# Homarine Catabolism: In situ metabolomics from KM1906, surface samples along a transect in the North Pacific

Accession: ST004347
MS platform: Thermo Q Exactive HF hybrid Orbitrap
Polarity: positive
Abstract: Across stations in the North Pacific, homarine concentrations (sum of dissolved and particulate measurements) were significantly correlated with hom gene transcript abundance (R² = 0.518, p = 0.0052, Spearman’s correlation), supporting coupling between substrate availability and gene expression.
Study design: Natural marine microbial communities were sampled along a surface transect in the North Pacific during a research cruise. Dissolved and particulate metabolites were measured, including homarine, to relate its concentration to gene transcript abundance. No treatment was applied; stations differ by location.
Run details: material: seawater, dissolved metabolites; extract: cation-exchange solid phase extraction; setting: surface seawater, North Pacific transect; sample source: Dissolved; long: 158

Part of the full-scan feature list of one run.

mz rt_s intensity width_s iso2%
75.100 1228 1.3e5 13 -
124.087 1234 1.8e5 27 -
137.984 1234 1.5e5 219 -
62.061 1236 2.9e5 12 -
75.100 1246 1.4e5 39 -
214.090 1247 1.6e7 344 4
228.069 1247 5.6e5 578 -
141.001 1247 4.4e5 276 -
88.076 1247 3.2e5 28 -
112.062 1247 2.3e5 13 -
72.081 1247 2.0e5 43 -
245.096 1247 1.8e5 409 -
124.087 1247 1.8e5 13 -
212.074 1247 1.6e5 30 -
210.058 1247 1.1e5 267 -
118.065 1248 2.5e6 758 -
158.027 1248 7.4e5 264 -
86.061 1248 9.4e4 117 -
62.061 1249 2.9e5 7 -
100.076 1249 2.4e5 233 -
124.087 1251 1.9e5 39 -
278.903 1252 1.1e5 211 -
233.112 1252 9.5e4 279 -
62.061 1254 3.1e5 23 -
114.092 1257 5.5e5 864 -
98.072 1257 2.4e5 83 -
96.958 1257 1.1e5 94 -
95.050 1257 3.8e5 123 -
232.120 1257 2.2e5 236 -
88.076 1261 3.2e5 71 -
231.116 1263 2.0e6 346 -
61.040 1271 5.4e5 303 -
119.069 1276 1.9e5 13 -
60.045 1279 1.8e5 291 -
62.061 1291 2.7e5 14 -
72.082 1292 1.6e5 28 -
75.100 1292 1.2e5 34 -
112.062 1292 1.2e5 19 -
64.017 1301 3.1e5 80 -
100.113 1301 9.3e4 232 -
141.001 1304 3.3e5 29 -
119.069 1304 1.7e5 32 -
100.076 1309 1.9e5 4 -
75.100 1311 1.2e5 16 -
100.076 1312 1.9e5 7 -
75.056 1316 3.7e5 612 -
113.108 1316 3.0e5 45 -
